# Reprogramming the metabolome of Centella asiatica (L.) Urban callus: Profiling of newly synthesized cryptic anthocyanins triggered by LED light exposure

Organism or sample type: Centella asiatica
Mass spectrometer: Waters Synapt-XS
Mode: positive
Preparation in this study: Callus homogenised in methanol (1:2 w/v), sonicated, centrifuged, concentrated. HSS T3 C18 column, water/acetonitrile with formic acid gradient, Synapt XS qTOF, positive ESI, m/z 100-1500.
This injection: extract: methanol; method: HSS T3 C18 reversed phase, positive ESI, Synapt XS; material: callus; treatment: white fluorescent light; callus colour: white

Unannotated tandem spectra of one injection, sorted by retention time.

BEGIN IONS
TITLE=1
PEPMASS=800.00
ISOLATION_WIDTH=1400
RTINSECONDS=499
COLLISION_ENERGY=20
163.051 100
193.088 25
193.097 50
193.105 36
END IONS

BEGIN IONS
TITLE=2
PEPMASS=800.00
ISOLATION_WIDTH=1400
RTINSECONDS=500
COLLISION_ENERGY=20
163.048 90
163.056 100
193.104 69
193.111 60
END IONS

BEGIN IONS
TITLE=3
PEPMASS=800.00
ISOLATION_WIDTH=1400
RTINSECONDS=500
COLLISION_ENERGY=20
163.057 100
END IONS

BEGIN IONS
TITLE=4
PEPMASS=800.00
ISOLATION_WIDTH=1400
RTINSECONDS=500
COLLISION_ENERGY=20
163.052 100
END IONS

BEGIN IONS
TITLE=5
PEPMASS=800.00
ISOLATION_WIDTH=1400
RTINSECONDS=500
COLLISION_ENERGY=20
163.052 100
END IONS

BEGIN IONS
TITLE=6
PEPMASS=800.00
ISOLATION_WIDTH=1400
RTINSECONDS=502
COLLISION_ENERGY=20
163.089 100
END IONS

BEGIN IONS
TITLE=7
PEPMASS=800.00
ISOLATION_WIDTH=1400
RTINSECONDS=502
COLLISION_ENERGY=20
163.089 100
287.073 24
END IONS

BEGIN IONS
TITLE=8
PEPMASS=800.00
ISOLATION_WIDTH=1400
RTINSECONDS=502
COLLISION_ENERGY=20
163.091 100
END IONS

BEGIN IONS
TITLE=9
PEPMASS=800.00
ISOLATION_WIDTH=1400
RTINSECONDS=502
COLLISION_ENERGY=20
163.090 100
END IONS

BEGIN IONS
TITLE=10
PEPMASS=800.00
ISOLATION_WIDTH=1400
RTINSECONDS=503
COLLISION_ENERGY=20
163.087 100
END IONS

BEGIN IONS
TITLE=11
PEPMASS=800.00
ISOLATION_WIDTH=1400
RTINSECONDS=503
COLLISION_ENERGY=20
163.088 100
END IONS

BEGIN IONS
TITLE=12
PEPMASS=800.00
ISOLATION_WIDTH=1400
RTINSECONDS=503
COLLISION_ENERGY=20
163.089 100
287.069 38
END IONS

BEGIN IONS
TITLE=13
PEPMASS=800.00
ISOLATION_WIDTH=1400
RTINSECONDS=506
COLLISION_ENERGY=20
163.053 100
END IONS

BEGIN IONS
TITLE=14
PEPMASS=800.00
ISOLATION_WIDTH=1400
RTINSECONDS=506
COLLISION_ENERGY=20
163.054 100
END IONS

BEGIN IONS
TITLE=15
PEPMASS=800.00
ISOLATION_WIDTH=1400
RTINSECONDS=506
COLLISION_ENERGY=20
163.055 100
END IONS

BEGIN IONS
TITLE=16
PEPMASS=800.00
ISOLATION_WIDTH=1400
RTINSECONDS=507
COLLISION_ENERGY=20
163.054 100
END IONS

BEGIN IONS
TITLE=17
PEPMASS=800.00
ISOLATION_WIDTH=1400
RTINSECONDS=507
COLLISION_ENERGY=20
181.068 100
END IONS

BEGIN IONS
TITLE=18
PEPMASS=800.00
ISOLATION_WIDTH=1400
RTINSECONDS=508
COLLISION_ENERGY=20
181.064 100
END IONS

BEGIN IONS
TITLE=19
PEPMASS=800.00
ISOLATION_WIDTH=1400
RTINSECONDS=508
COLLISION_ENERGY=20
163.049 47
163.055 43
181.068 100
287.082 25
END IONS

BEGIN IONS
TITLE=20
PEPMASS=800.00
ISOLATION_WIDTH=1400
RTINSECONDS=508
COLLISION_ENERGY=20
181.050 43
181.061 100
181.068 97
END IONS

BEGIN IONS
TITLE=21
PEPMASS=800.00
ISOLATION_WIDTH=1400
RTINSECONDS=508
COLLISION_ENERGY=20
181.050 34
181.065 100
END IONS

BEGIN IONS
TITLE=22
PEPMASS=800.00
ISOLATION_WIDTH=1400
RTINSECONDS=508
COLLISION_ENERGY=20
181.057 77
181.069 100
END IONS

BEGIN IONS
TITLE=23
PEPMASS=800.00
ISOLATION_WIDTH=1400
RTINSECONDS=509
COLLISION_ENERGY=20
181.062 100
181.079 42
END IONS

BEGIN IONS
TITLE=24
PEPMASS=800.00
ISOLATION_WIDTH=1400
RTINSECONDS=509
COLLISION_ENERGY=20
181.064 100
END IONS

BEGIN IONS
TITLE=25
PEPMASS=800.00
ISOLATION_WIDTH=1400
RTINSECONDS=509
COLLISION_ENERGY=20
181.050 34
181.064 100
181.077 35
END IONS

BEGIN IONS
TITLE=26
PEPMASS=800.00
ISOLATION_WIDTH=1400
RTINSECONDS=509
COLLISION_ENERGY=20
181.061 76
181.068 100
END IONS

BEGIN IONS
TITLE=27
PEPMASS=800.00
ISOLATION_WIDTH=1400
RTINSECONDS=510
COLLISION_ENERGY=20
181.050 44
181.064 100
END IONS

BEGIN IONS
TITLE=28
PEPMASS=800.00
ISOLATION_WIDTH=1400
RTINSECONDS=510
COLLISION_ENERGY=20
181.054 64
181.066 100
END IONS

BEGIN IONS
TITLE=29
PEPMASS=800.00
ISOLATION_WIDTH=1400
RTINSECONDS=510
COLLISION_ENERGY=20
181.065 100
END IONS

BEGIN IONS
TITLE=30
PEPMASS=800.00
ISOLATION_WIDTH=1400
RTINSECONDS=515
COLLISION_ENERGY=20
177.067 100
END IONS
